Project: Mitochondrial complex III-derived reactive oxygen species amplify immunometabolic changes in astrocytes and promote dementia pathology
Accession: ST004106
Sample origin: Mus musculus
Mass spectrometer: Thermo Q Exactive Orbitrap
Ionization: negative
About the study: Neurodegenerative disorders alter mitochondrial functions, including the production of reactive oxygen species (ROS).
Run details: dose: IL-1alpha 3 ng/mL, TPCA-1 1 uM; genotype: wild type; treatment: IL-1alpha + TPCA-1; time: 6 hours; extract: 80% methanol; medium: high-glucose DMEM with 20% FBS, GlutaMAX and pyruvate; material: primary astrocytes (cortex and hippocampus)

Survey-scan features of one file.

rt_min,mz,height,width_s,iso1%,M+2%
13.25,830.443,9.7e4,11,52,-
13.25,565.962,9.4e4,16,-,-
13.25,392.903,9.2e4,16,-,-
13.25,321.480,7.4e4,11,-,-
13.25,604.967,6.8e4,17,-,-
13.25,235.991,5.9e4,6,-,-
13.25,859.972,5.7e4,11,-,-
13.25,841.429,5.4e4,7,-,-
13.25,177.078,4.5e4,262,-,-
13.25,447.031,4.3e4,26,-,-
13.25,704.456,3.8e4,18,-,-
13.25,648.917,3.7e4,9,-,-
13.25,149.061,3.5e4,9,-,-
13.27,675.423,1.1e5,15,87,-
13.27,609.960,1.0e5,17,-,-
13.27,272.947,9.5e4,31,-,-
13.27,94.990,6.0e4,90,-,-
13.27,212.980,5.9e4,13,-,-
13.27,588.027,5.4e4,15,-,-
13.27,890.418,4.4e4,15,-,-
13.27,97.974,4.4e4,17,-,-
13.27,724.412,4.0e4,13,-,-
13.29,74.025,1.3e5,201,-,-
13.29,595.490,7.6e4,13,64,-
13.29,735.899,4.8e4,12,-,-
13.29,286.978,4.3e4,9,-,-
13.29,393.044,3.5e4,10,-,-
13.31,130.087,3.2e5,257,-,-
13.31,636.926,4.4e4,15,-,-
13.31,129.092,4.1e4,44,-,-
13.31,655.468,3.7e4,10,-,-
13.33,647.916,1.2e5,25,-,-
13.33,663.024,8.9e4,12,-,-
13.33,158.082,6.6e4,294,-,-
13.33,151.040,6.5e4,292,-,-
13.33,141.264,6.4e4,12,-,-
13.33,564.988,5.1e4,11,-,-
13.35,149.009,3.6e5,15,-,-
13.35,587.029,7.7e4,14,-,-
13.35,536.068,4.5e4,10,-,-
13.35,157.062,4.3e4,284,-,-
13.35,358.947,4.1e4,11,-,-
13.37,156.001,7.1e4,288,-,-
13.37,421.425,3.7e4,12,-,-
13.37,527.971,3.5e4,13,-,-
13.37,416.966,3.3e4,28,-,-
13.39,685.007,1.0e5,14,-,-
13.39,454.976,7.8e4,26,-,-
13.39,115.076,7.1e4,116,-,-
13.39,94.972,6.1e4,153,-,-
13.39,782.982,6.0e4,17,-,-
13.39,225.985,5.1e4,11,-,-
13.41,500.971,1.8e5,13,-,-
13.44,742.068,1.8e5,14,29,-
13.44,165.019,1.5e5,15,-,-
13.44,194.900,1.1e5,30,-,-
13.44,198.893,6.2e4,35,-,-
13.44,194.955,5.6e4,24,-,-
13.44,176.943,3.9e4,12,-,-
13.46,512.821,1.8e5,19,-,-
13.46,352.890,1.1e5,20,-,-
13.46,287.995,6.7e4,30,-,-
13.46,194.956,6.6e4,20,-,-
13.46,840.044,4.5e4,11,-,-
13.46,179.035,3.7e4,40,-,-
13.46,610.798,3.4e4,17,-,-
13.48,414.845,1.8e5,21,-,-
13.48,510.859,6.2e4,22,-,-
13.48,256.917,4.7e4,25,-,-
13.50,142.998,2.5e5,14,-,-
13.50,99.009,2.4e5,26,-,-
13.50,72.993,1.3e5,19,-,-
13.50,275.088,9.4e4,11,-,-
13.50,194.939,7.7e4,14,-,-
13.50,256.910,6.9e4,19,-,-
13.50,458.852,6.2e4,20,-,-
13.50,173.009,5.8e4,14,-,-
13.50,432.856,5.7e4,21,-,-
13.50,178.940,5.7e4,23,-,-
13.50,413.870,4.7e4,23,-,-
13.50,98.001,3.8e4,13,-,-
13.50,200.986,3.7e4,19,-,-
13.50,315.879,3.2e4,15,-,-
13.52,394.846,1.4e5,18,-,-
13.52,135.945,1.3e5,20,-,-
13.52,532.825,7.3e4,24,-,-
13.52,154.051,5.6e4,267,-,-
13.52,300.942,5.5e4,13,-,-
13.52,354.838,4.6e4,24,-,-
13.52,321.054,4.5e4,13,-,-
13.52,115.051,3.9e4,272,-,-
13.52,474.812,3.6e4,18,-,-
13.52,150.019,3.3e4,288,-,-
13.54,236.902,2.7e5,23,-,-
13.54,193.953,1.8e5,33,-,-
13.54,95.976,1.5e5,37,-,-
13.54,255.912,8.3e4,23,-,-
13.54,454.838,7.0e4,53,-,-
13.54,428.856,3.9e4,46,-,-
13.54,643.116,3.4e4,9,-,-
13.56,156.912,1.2e5,9,-,-
13.56,534.802,6.0e4,20,-,-
13.56,330.879,5.4e4,58,-,-
13.56,378.886,4.4e4,24,-,-
13.56,414.858,3.5e4,57,-,-
13.58,273.013,1.9e5,13,-,-
13.58,434.864,1.3e5,53,-,-
13.58,532.841,8.2e4,20,-,-
13.58,332.979,4.0e4,14,-,-
13.58,370.989,3.9e4,10,-,-
13.58,272.019,3.7e4,10,-,-
13.58,436.827,3.6e4,20,-,-
13.58,296.869,3.5e4,27,-,-
13.58,332.890,3.4e4,19,-,-
13.58,149.035,3.2e4,34,-,-
13.61,182.997,1.5e5,15,-,-
13.61,137.940,3.9e4,23,-,-
13.61,176.944,3.8e4,10,-,-
13.63,625.186,5.1e4,14,-,-
13.63,184.974,4.9e4,24,-,-
13.63,157.025,3.5e4,74,-,-
13.65,369.976,1.8e5,15,-,-
13.65,261.072,8.1e4,13,-,-
13.65,476.958,3.8e4,22,-,-
13.65,179.019,3.3e4,8,-,-
13.67,398.955,3.3e4,9,-,-
13.67,378.981,3.3e4,9,-,-
13.69,342.929,2.5e5,26,-,-
13.69,184.976,8.3e4,19,-,-
13.69,361.029,8.2e4,13,-,-
13.69,404.053,7.7e4,54,-,-
13.69,162.041,3.4e4,59,-,-
13.71,246.062,2.4e5,24,-,-
13.71,445.016,8.3e4,13,-,-
13.71,96.966,6.0e4,35,-,-
13.71,132.057,5.2e4,14,-,-
13.71,457.993,4.8e4,15,-,-
13.71,243.062,3.5e4,11,-,-
13.71,121.040,3.3e4,29,-,-
13.73,402.010,3.0e5,17,9,-
13.73,338.066,9.3e4,13,-,-
13.75,306.067,1.9e5,14,39,-
13.75,158.910,5.7e4,20,-,-
13.75,317.098,5.3e4,11,-,-
13.75,256.236,3.5e4,252,-,-
13.77,731.104,1.4e5,14,36,-
13.77,156.912,1.3e5,6,-,-
13.77,586.059,8.8e4,18,-,-
13.77,927.052,3.2e4,15,-,-
13.77,154.975,3.2e4,31,-,-
13.80,190.035,3.2e5,11,7,-
13.80,633.127,1.9e5,16,33,-
13.80,205.035,1.6e5,17,-,-
13.80,184.994,1.1e5,23,-,-
13.80,807.098,6.9e4,14,-,-
13.80,247.057,6.5e4,13,-,-
13.82,340.940,1.7e5,26,-,-
13.82,302.010,4.6e4,13,-,-
13.82,247.166,3.7e4,17,-,-
13.84,829.079,8.9e4,15,36,-
13.84,797.137,5.1e4,11,-,-
13.84,376.010,3.6e4,18,-,-
13.84,753.081,3.6e4,13,-,-
13.84,412.934,3.5e4,8,-,-
13.86,324.918,4.1e5,21,6,6
13.86,284.911,2.8e5,18,11,-
13.86,402.896,6.5e4,24,-,-
13.86,287.963,6.0e4,18,-,-
13.86,492.069,3.9e4,23,-,-
13.86,376.028,3.2e4,10,-,-
13.88,306.908,2.6e5,21,-,-
13.88,281.969,1.6e5,17,-,-
13.88,304.944,1.4e5,15,-,-
13.88,394.924,1.3e5,11,-,-
13.88,380.939,1.2e5,17,-,-
13.88,206.967,9.5e4,18,-,-
13.88,366.936,6.9e4,22,-,-
13.88,184.992,6.8e4,24,-,-
13.88,96.973,6.2e4,25,-,-
13.88,554.123,4.8e4,14,-,-
13.88,500.883,4.2e4,14,-,-
13.90,288.959,2.0e5,22,-,-
13.90,261.007,1.8e5,22,-,-
13.90,402.921,1.2e5,18,-,-
13.90,402.908,4.4e4,19,-,-
13.90,445.004,3.9e4,14,-,-
13.90,500.898,3.6e4,13,-,-
13.90,368.925,3.6e4,22,-,-
13.92,404.884,9.8e4,18,-,-
13.92,290.948,5.2e4,20,-,-
13.92,352.849,3.5e4,58,-,-
13.94,149.009,1.9e5,14,-,-
13.94,626.125,1.0e5,13,-,-
13.94,118.998,9.3e4,18,-,-
13.97,489.076,1.2e5,12,-,-
13.99,219.562,3.1e5,14,21,-
13.99,440.132,2.3e5,14,20,-
13.99,306.999,3.2e4,13,-,-
14.01,236.023,2.1e5,12,-,-
14.01,476.820,3.3e4,25,-,-
